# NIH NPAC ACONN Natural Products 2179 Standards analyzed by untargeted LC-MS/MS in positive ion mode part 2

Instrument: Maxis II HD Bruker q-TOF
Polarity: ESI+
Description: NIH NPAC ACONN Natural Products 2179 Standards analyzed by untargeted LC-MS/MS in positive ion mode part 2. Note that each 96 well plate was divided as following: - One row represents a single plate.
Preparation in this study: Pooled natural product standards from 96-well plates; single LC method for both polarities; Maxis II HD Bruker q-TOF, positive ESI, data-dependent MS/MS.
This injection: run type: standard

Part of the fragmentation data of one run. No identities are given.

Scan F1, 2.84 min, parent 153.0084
72.938;15.5
74.933;7.3
76.959;12.4
78.997;51.6
90.979;15.5
93.969;8.2
97.007;100.0
100.994;7.4
101.014;13.3
106.963;12.9
108.991;14.3
110.022;38.9
115.017;11.5
118.981;9.4
120.010;7.9
122.967;16.3
123.008;13.3
131.014;9.7
140.980;15.6
141.009;14.9
143.964;5.5
150.942;6.1

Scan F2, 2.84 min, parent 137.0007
76.996;6.7
77.987;18.7
86.004;30.3
86.993;59.3
87.999;10.5
95.010;100.0
95.999;86.8
97.005;5.1
100.938;4.4
104.015;19.3
116.005;18.0

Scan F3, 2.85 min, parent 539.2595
212.133;7.2
261.077;32.8
262.083;31.3
263.084;26.1
266.109;10.8
267.117;18.8
268.145;11.9
308.164;7.8
309.093;11.0
365.154;8.6
366.162;11.9
393.150;14.7
394.161;24.5
395.164;14.0
438.168;34.2
439.178;100.0
440.182;38.4
441.188;7.4
491.248;10.0
507.250;29.4
508.251;59.9
509.253;23.1

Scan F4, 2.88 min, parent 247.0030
90.904;30.9
97.009;9.8
108.917;8.2
109.978;7.7
125.000;16.3
129.070;8.5
140.999;21.5
142.080;7.0
143.012;62.5
143.983;43.2
153.894;40.4
159.007;81.4
159.081;7.5
160.005;7.6
168.917;45.3
168.994;37.3
171.904;49.8
186.929;100.0
187.001;47.9
187.113;8.1
204.942;11.7
229.123;11.2

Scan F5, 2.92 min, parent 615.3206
211.125;5.0
228.090;19.0
229.096;4.3
229.133;6.6
242.107;4.3
257.129;25.4
331.144;5.0
373.192;24.6
374.196;5.8
389.228;4.2
459.267;23.2
460.269;6.3
477.277;91.3
478.280;24.6
537.299;100.0
538.302;26.4
555.309;38.0
556.313;10.2

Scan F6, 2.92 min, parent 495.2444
144.068;10.3
145.075;13.1
157.074;9.0
159.082;5.5
183.088;5.9
196.089;7.3
211.113;9.3
213.091;12.5
229.123;5.5
241.091;6.4
247.120;5.8
261.139;16.2
355.182;8.5
373.191;38.4
374.195;8.6
413.224;13.7
419.198;9.3
431.235;20.4
432.238;5.8
477.242;45.4
478.242;11.1
495.251;100.0

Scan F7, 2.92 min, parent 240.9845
84.959;100.0
88.932;4.4
102.970;17.8
119.037;4.6
120.983;12.2
129.064;5.8
134.982;7.9
138.991;7.6
139.912;4.0
141.070;6.0
145.001;5.4
149.990;4.0
152.991;13.4
162.973;19.4
169.069;5.6
170.997;5.5
180.985;53.9
181.998;4.9
198.993;5.3
200.020;6.5
212.057;4.3
213.007;4.6

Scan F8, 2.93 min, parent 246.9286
90.903;21.5
108.914;10.4
118.909;5.8
125.000;12.8
125.969;10.3
126.927;10.0
127.991;4.1
140.997;29.7
143.012;37.5
143.983;26.2
153.856;4.9
153.893;27.6
157.012;4.6
159.007;100.0
168.919;19.1
168.991;30.9
171.906;64.8
186.929;75.2
187.002;62.3
189.913;12.7

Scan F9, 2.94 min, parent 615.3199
211.124;4.5
228.089;20.1
229.098;6.1
229.141;7.3
257.128;23.0
258.136;4.5
335.139;4.1
373.192;21.9
374.191;6.3
389.220;5.7
459.264;19.5
460.274;8.0
477.278;74.5
478.277;18.7
537.298;100.0
538.300;23.6
539.304;4.5
555.310;36.4
556.309;10.0
615.319;4.3

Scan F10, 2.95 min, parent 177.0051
76.998;5.8
77.988;4.0
86.004;32.0
86.993;13.3
87.997;8.0
95.009;100.0
96.005;28.8
97.004;16.8
104.015;50.8
105.012;20.2
108.997;4.5
116.006;27.4
117.004;15.8
118.000;15.8
125.010;15.9
126.009;4.2
146.008;6.8
147.003;9.7

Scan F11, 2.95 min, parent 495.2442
130.936;9.6
144.068;15.8
145.076;15.0
146.076;10.2
159.080;10.7
185.094;20.1
191.090;10.5
196.092;11.7
223.125;11.6
229.122;19.0
237.140;12.5
277.107;17.7
373.188;26.0
374.185;19.0
375.190;12.1
413.224;22.9
419.186;13.4
431.227;18.6
449.259;10.4
459.233;10.1
477.237;35.6
495.250;100.0

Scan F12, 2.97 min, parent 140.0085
78.985;10.4
78.998;12.1
79.984;8.8
80.989;10.6
84.956;9.9
97.008;100.0
99.004;57.6
104.968;12.1
108.973;9.8
109.002;11.1
117.014;10.6
122.948;9.1
124.946;11.5
124.965;47.7
124.983;14.6
125.951;9.7
127.952;22.9

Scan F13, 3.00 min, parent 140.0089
78.997;31.9
79.021;7.5
80.992;45.2
86.993;7.0
88.994;14.0
92.959;8.4
97.008;46.7
99.002;100.0
101.003;13.7
102.006;17.3
108.988;8.5
117.014;21.7
118.010;11.4
124.965;75.4
126.981;16.1

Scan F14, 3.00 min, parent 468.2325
106.067;18.9
118.067;10.9
120.044;100.0
121.053;10.4
133.060;10.1
146.063;11.8
151.078;25.6
171.116;10.6
173.095;11.4
176.069;13.7
184.073;19.7
213.125;11.1
214.072;14.5
215.111;12.2
216.112;9.4
269.156;11.3
271.139;17.3
332.153;9.3
340.157;21.1
432.229;23.8
433.222;14.3
450.218;22.2

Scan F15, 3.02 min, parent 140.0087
78.994;13.2
80.992;28.2
97.007;100.0
99.003;98.6
101.992;21.0
104.955;7.3
106.955;9.4
109.980;10.0
110.007;10.1
117.019;18.1
118.012;9.0
118.996;8.6
119.014;11.4
120.021;6.8
124.963;26.6
124.987;7.9
125.973;8.5
138.094;6.2

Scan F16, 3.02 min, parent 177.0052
76.998;7.4
86.003;21.2
86.995;8.7
95.009;100.0
96.006;20.9
97.003;12.1
97.992;4.1
104.014;38.8
105.012;8.4
108.993;8.5
116.005;24.1
117.004;15.4
117.999;6.5
125.011;11.2
126.009;8.8
146.007;8.9
147.007;7.0

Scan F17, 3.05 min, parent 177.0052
76.998;6.8
86.003;27.7
86.992;10.6
87.999;13.3
95.009;100.0
96.007;23.4
97.003;16.1
104.014;47.7
105.012;17.8
106.010;4.2
106.999;6.1
107.997;4.2
108.995;4.3
116.006;21.6
117.004;21.2
118.000;13.7
125.011;18.9
126.009;10.9
146.007;9.1
147.006;9.5

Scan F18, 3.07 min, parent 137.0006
69.987;5.5
74.013;4.7
77.987;15.6
86.004;18.4
86.992;56.8
95.009;100.0
95.998;60.5
97.004;6.2
100.000;4.5
104.015;43.8
116.006;7.1
116.995;4.6
125.010;6.8

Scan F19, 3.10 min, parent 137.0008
72.956;4.6
77.000;8.1
77.963;6.8
77.989;18.4
78.992;8.5
79.035;5.3
86.003;25.2
86.993;100.0
87.928;8.6
95.009;85.0
95.998;66.4
97.002;6.3
99.006;6.1
104.014;32.0
116.007;32.9
120.000;4.0
125.010;14.0
129.005;4.2

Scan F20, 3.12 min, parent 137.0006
73.983;4.4
74.013;5.2
77.988;42.6
78.984;5.0
79.020;6.4
86.003;29.5
86.993;51.0
87.999;7.2
95.009;100.0
95.999;82.6
97.001;16.1
104.014;47.0
108.015;4.1
116.006;15.8
118.947;5.2
125.007;6.6

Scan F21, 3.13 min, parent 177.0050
76.998;4.5
86.003;31.2
86.995;22.4
87.999;8.6
91.054;4.6
95.009;100.0
96.006;27.6
97.006;15.0
104.014;65.7
105.014;16.1
106.011;4.5
107.997;8.0
108.993;9.0
110.989;4.7
116.005;25.2
117.003;25.5
117.999;10.2
118.994;5.6
125.010;16.0
126.009;11.8
146.007;9.9
147.006;10.1

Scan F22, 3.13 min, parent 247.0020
90.903;12.6
97.008;9.3
125.000;12.5
125.972;13.0
140.995;19.1
143.011;47.2
143.985;24.4
153.896;17.4
158.972;6.2
159.008;100.0
168.918;21.6
168.992;27.5
171.905;60.0
171.976;5.0
179.071;29.5
186.928;61.8
187.000;60.0
189.913;22.9

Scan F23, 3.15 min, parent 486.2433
92.049;7.0
120.044;100.0
121.048;9.6
121.101;5.9
220.117;5.2
234.128;4.3
271.146;4.5
332.161;9.7
333.169;4.8
386.221;5.4
404.221;13.9
422.233;13.5
423.237;8.8
468.246;7.5
486.245;7.0

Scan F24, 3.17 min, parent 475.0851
145.065;18.2
150.947;6.8
189.003;4.8
204.997;6.1
207.012;9.9
208.988;5.0
219.008;11.9
225.020;10.6
235.004;6.5
237.020;11.2
255.051;4.1
257.066;5.4
267.985;5.6
275.073;10.6
335.076;10.4
353.089;20.1
379.071;7.6
397.078;71.6
398.079;6.9
415.043;6.1
415.089;100.0
416.092;15.6

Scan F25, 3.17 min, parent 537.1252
257.034;9.8
269.032;6.3
277.117;6.0
283.047;6.1
303.092;4.6
321.103;10.0
339.113;99.0
340.112;12.3
357.123;20.0
381.106;23.5
399.116;83.6
400.115;10.4
417.125;100.0
418.129;11.1
419.126;6.5
459.123;17.7
477.127;13.2

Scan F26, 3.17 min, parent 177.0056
86.004;26.5
87.000;8.6
87.996;5.2
95.009;100.0
96.007;27.9
97.003;10.1
104.015;49.3
105.013;7.8
108.994;7.5
109.989;5.3
116.005;31.3
117.003;21.0
118.001;5.5
125.011;11.4
146.006;7.5
147.007;11.9

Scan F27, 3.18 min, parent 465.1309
159.008;16.0
210.078;4.3
275.072;5.0
317.044;51.7
318.043;6.3
331.061;10.7
332.067;5.4
341.183;5.7
343.132;27.2
369.110;5.5
387.123;98.5
388.124;14.7
405.089;5.1
405.135;100.0
406.136;13.5

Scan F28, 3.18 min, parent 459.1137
225.018;6.8
233.010;6.3
239.020;5.9
257.035;9.0
259.111;6.3
269.033;28.4
277.115;6.0
283.047;13.6
284.050;9.1
285.071;7.0
287.042;8.8
321.102;13.8
339.112;100.0
340.115;20.4
357.121;28.6
381.108;27.7
399.114;93.6
399.249;6.3
400.117;21.9
417.129;79.6
418.126;10.1
419.145;5.8

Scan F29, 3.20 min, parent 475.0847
145.065;8.5
159.079;5.4
188.999;7.1
196.996;6.9
204.992;5.3
207.016;6.2
211.011;8.6
219.007;20.0
220.018;4.8
225.021;8.6
236.008;5.6
237.021;10.4
239.002;7.8
249.019;5.3
275.075;6.8
283.010;4.9
335.078;12.0
353.086;13.4
397.077;83.1
398.083;13.6
415.089;100.0
417.092;4.8

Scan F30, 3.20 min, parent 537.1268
127.038;4.4
237.046;4.9
239.024;5.0
243.016;4.4
251.019;4.7
257.037;4.8
287.047;4.4
296.119;4.2
321.102;10.8
339.113;100.0
339.163;5.5
340.117;12.3
357.118;12.8
363.104;4.4
381.109;23.1
399.118;79.4
400.125;13.0
417.125;97.7
418.126;15.0
419.126;4.7
459.121;25.0
477.126;15.3

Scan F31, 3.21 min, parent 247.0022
90.902;20.1
99.004;11.5
107.050;7.8
108.913;8.1
123.078;6.5
125.002;41.9
125.973;7.0
140.995;29.1
143.011;58.2
143.982;53.5
151.081;6.8
153.895;37.5
158.981;9.1
159.007;80.7
168.916;41.7
168.991;34.3
171.905;81.5
179.067;25.3
186.928;100.0
187.001;66.1
189.914;34.5
204.938;7.0

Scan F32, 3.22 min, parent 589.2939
145.101;6.9
147.082;10.8
161.094;7.1
170.191;12.6
189.054;8.2
201.092;6.2
231.104;25.0
247.098;17.0
271.238;10.3
347.166;13.5
365.187;6.1
415.230;6.7
433.238;11.7
434.241;6.8
451.250;27.0
452.252;6.2
496.247;6.8
511.271;95.6
512.272;23.1
529.281;100.0
530.278;20.2
554.354;8.3

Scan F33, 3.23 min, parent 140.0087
78.958;22.9
79.000;79.1
80.989;52.5
88.993;9.8
90.976;15.4
95.010;35.4
97.008;100.0
99.003;95.1
101.990;15.5
104.960;15.7
110.982;21.9
117.010;34.2
124.964;73.4
125.952;11.2
126.978;20.4
131.998;18.9
133.001;28.3

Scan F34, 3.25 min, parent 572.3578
72.081;22.6
147.077;11.9
159.115;15.9
170.191;100.0
171.194;15.0
175.072;15.5
201.125;14.8
226.215;7.7
253.229;5.7
256.133;9.9
270.148;10.2
271.237;50.7
274.139;7.5
288.152;8.8
299.235;13.9
357.176;23.3
375.189;15.9
386.264;6.6
437.275;9.1
455.290;11.3
536.344;7.8
554.360;12.9

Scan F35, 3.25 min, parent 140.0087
78.961;25.4
78.987;26.7
80.990;77.4
97.009;100.0
98.018;31.7
99.002;86.0
99.983;24.4
101.992;45.9
104.956;29.3
106.993;27.4
108.968;24.1
124.940;16.8
124.963;42.0
125.956;31.7
126.936;29.5

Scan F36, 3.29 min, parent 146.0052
70.900;13.3
70.960;18.2
70.979;10.9
73.939;9.8
77.985;21.9
80.020;10.2
86.005;19.5
86.993;73.6
90.948;21.3
91.949;21.4
95.010;100.0
95.997;28.7
96.996;11.4
99.006;20.4
104.011;71.9
105.026;13.4
106.999;9.7
116.909;9.5
116.973;20.0
126.963;20.3
128.051;8.3
134.920;36.9

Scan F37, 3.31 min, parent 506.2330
137.097;8.8
165.093;10.9
177.055;11.5
237.127;7.2
253.159;10.0
267.177;7.3
281.155;11.3
295.170;11.7
323.164;15.1
341.176;38.4
342.179;8.0
351.160;11.9
411.180;17.4
425.197;7.1
429.197;19.3
443.203;12.9
453.194;32.6
454.197;8.6
471.203;59.0
472.209;11.5
489.215;100.0
490.219;21.1

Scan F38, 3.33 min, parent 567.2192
79.021;17.0
137.097;10.1
165.091;11.3
177.056;7.7
239.107;6.6
253.160;11.3
267.171;8.1
279.136;6.1
281.153;10.4
295.170;14.3
305.158;6.2
323.162;16.2
341.174;40.6
351.158;9.9
411.180;15.1
429.190;20.1
443.207;8.3
453.191;23.5
471.204;60.2
472.206;12.2
489.213;100.0
490.218;23.4

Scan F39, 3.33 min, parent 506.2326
137.095;14.3
147.080;19.1
177.056;17.9
238.136;10.1
253.157;26.0
265.123;11.4
281.152;23.8
295.166;24.1
305.151;10.3
323.163;35.3
341.173;40.9
342.180;10.5
350.143;10.5
411.180;21.7
425.189;11.6
429.195;25.1
443.208;21.0
453.193;33.3
471.206;70.4
472.209;17.8
489.213;100.0
490.219;29.3

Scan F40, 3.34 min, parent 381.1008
88.990;13.6
134.978;32.1
145.066;18.5
146.069;19.7
148.993;11.5
152.989;28.3
170.998;20.3
177.010;9.3
179.056;14.3
193.102;10.2
200.081;10.8
229.071;16.7
233.084;10.2
238.076;13.7
289.117;9.3
290.103;9.3
294.084;22.1
303.089;26.9
304.104;13.3
312.098;54.6
321.101;100.0
322.098;9.6

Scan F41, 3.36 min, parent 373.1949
313.179;10.4
314.184;1.7
373.199;100.0

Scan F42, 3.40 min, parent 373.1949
93.071;8.7
105.071;7.0
125.883;12.2
154.939;8.1
189.035;8.7
190.959;8.7
191.954;8.0
244.078;9.1
250.962;8.0
251.975;7.2
265.052;14.7
274.167;9.7
282.149;7.5
295.108;11.0
303.677;10.2
305.104;7.8
312.973;10.4
313.178;100.0
314.177;12.4
317.195;7.6
318.148;8.9
358.051;9.7

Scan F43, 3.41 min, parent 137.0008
77.988;44.5
83.039;5.4
86.993;63.6
87.927;7.4
87.996;9.9
92.113;4.3
95.009;100.0
96.000;64.9
97.000;4.8
102.955;4.5
104.014;65.9
105.002;4.4
108.014;11.0
116.006;25.1
117.982;5.4
125.001;4.5

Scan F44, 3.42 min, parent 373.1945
95.089;47.1
106.073;40.5
107.079;77.2
134.977;37.4
135.081;44.9
148.106;33.7
152.105;40.0
162.113;55.8
174.094;39.1
177.058;34.7
201.046;40.0
203.139;41.5
215.059;45.4
275.193;41.5
279.123;36.9
292.188;51.5
303.706;35.9
313.178;100.0
334.209;35.2
343.087;33.5
354.180;45.6
365.172;35.0

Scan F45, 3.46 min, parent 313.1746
76.931;3.4
79.021;7.5
121.108;5.3
144.063;3.4
156.937;5.6
172.949;10.6
173.048;3.4
179.086;3.5
192.958;15.0
198.105;3.1
214.058;3.2
219.112;3.9
232.969;3.3
234.104;5.1
234.949;7.4
235.204;3.3
237.078;4.4
252.955;3.3
257.053;2.9
276.102;3.0
305.105;3.3
313.179;100.0

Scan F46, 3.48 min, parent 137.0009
74.016;5.1
76.990;4.3
76.999;4.5
77.986;18.5
85.869;6.0
86.003;32.7
86.992;100.0
87.928;4.8
87.996;4.1
94.983;6.2
95.008;25.0
95.998;87.6
97.006;4.6
104.015;60.2
107.993;4.6
108.005;5.4
115.051;4.5
116.006;9.6
125.009;8.4

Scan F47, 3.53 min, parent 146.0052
70.950;9.3
71.930;20.3
72.936;23.1
73.940;7.2
77.989;30.9
79.021;12.2
86.005;10.9
86.993;54.6
88.967;12.5
89.941;11.6
92.059;8.4
94.001;17.7
95.008;95.0
95.999;100.0
96.863;8.6
97.002;11.3
99.009;15.4
104.020;45.1
119.930;7.2
126.979;9.3
134.920;30.3
139.923;8.9

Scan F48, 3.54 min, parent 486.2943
168.083;15.4
169.089;4.4
181.088;22.4
182.095;6.8
183.105;5.0
196.112;100.0
197.116;14.2
198.130;6.8
250.161;11.8
262.163;4.7
276.177;14.4
398.248;13.5
450.275;6.6
468.294;21.0

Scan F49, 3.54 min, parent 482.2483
84.044;48.2
86.096;38.8
130.065;100.0
143.079;27.7
144.083;18.8
145.068;20.1
148.077;18.4
171.078;57.7
176.068;21.2
177.075;14.6
200.201;13.6
208.115;16.2
212.108;18.1
313.287;54.7
328.184;17.0
370.191;16.1
388.192;39.5
389.192;14.1
446.235;49.4
452.249;33.0
464.245;17.7
482.253;21.2

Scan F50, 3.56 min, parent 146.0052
70.957;21.5
72.929;50.9
76.998;12.4
77.982;21.9
86.003;35.1
86.996;28.6
89.941;14.4
90.912;12.0
90.950;15.0
92.058;66.1
95.010;100.0
95.988;19.3
96.002;39.4
96.998;19.9
104.012;80.6
108.010;13.4
108.957;13.6
113.021;15.2
115.054;20.6
116.058;89.7
116.910;25.1
136.933;16.1

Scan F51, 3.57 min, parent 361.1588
115.057;3.1
145.066;8.5
146.065;1.3
177.019;1.3
181.082;5.4
185.056;4.1
253.105;1.2
255.100;3.7
273.112;10.1
331.143;1.2
343.153;26.9
344.157;5.8
361.164;100.0

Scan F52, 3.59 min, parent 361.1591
79.023;31.4
95.086;22.7
100.937;18.7
105.029;21.7
119.087;17.6
129.989;26.3
136.082;14.3
144.145;26.8
145.064;100.0
163.076;14.3
182.094;16.2
194.139;19.3
218.108;28.8
222.973;14.3
249.047;27.9
253.105;28.4
255.096;18.8
257.111;12.9
261.030;15.3
322.015;22.3
343.108;30.3
343.157;79.9

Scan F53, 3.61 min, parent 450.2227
120.043;16.2
131.087;14.3
132.045;35.4
145.105;22.2
146.058;14.2
160.042;31.0
173.097;37.8
176.068;28.9
184.076;29.5
191.107;32.0
196.075;27.5
197.085;26.7
198.091;33.3
199.095;14.4
201.081;41.8
228.105;34.5
356.171;15.3
374.178;100.0
375.173;17.2
392.187;19.8
432.215;32.8
433.224;14.7

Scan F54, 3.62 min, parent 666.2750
71.050;17.6
157.100;17.7
163.074;19.3
217.121;16.4
258.062;31.3
310.071;36.8
312.066;20.9
324.079;16.5
340.075;17.4
352.072;26.3
420.128;20.1
550.206;55.4
552.224;17.8
590.233;45.6
620.282;100.0
621.285;24.8
622.282;17.0
630.273;33.6
648.277;74.3
649.284;27.8
650.264;21.8
666.280;34.4

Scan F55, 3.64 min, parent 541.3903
72.080;9.5
84.044;39.9
126.055;10.5
143.084;15.6
171.077;43.5
222.222;34.1
223.207;25.1
240.233;100.0
241.237;19.4
242.148;4.2
254.248;12.2
270.143;6.9
272.258;5.9
339.301;37.2
340.306;6.6
371.327;7.3

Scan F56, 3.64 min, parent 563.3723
151.039;12.4
193.058;27.2
263.079;11.8
264.131;44.9
291.064;14.1
383.094;11.2
393.312;14.4
411.094;38.6
412.095;57.5
413.103;44.3
414.104;19.1
417.069;12.9
439.087;12.9
441.099;43.5
469.094;11.9
471.113;12.0
504.350;22.3
513.079;100.0
514.090;26.1
531.370;10.9
545.110;64.6
546.349;21.2

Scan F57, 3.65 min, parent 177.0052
77.000;5.1
77.993;4.4
86.003;33.1
86.999;11.9
87.996;12.2
95.009;100.0
96.005;28.1
97.003;10.7
104.015;47.5
105.013;10.9
116.006;14.5
117.006;20.4
118.000;8.9
118.997;4.1
125.011;9.0
126.011;6.3
146.008;8.6
147.008;6.0

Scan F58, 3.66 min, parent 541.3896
72.077;5.7
81.069;6.2
84.044;22.8
97.064;5.3
143.083;13.9
152.990;5.7
153.997;4.9
171.077;45.8
172.076;5.0
173.093;7.2
222.221;35.7
240.195;5.0
240.234;100.0
241.239;11.9
250.959;7.5
253.054;4.5
254.252;7.2
270.141;6.0
272.257;10.9
339.307;24.8
340.296;4.5
371.321;4.6

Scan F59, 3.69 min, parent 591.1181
303.064;4.1
307.058;100.0
308.060;19.4
309.068;4.3
325.067;11.2

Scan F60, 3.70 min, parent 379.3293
81.070;4.1
97.063;5.8
108.080;10.4
109.078;6.0
123.040;4.8
123.090;5.2
123.126;6.8
124.065;7.8
124.099;30.4
137.107;43.5
138.115;9.2
151.123;25.1
180.150;4.2
181.041;4.8
189.124;7.6
193.168;6.1
223.987;4.0
249.229;16.4
288.209;4.5
345.282;4.0
361.322;100.0
362.312;11.0

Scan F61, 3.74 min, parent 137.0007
76.889;7.0
77.988;28.5
80.012;6.0
86.004;41.0
86.992;50.6
87.992;4.7
95.009;73.5
95.970;5.0
95.999;100.0
97.008;13.9
98.988;5.7
100.005;4.7
104.016;42.2
108.009;12.2
116.006;23.5
118.991;8.3
125.013;13.9

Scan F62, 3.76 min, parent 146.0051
69.984;22.4
72.938;34.3
86.003;100.0
90.948;17.5
90.975;25.1
95.008;53.0
95.997;50.1
98.962;19.5
100.939;18.8
102.954;15.8
104.014;13.2
107.004;32.8
107.963;29.2
108.959;12.2
116.005;19.6
116.910;28.1
119.934;8.4
124.992;21.2
134.919;35.7
136.939;12.1
137.914;11.6

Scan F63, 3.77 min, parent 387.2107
74.928;1.6
128.063;1.3
133.067;1.1
134.069;1.3
139.918;1.1
140.875;1.2
145.094;1.2
170.955;2.0
177.124;1.1
188.969;2.9
190.960;1.1
191.104;1.1
230.963;2.4
248.968;2.4
266.986;1.7
308.230;1.3
310.244;1.1
327.192;23.7
328.196;4.0
355.214;1.2
369.290;1.2
387.216;100.0
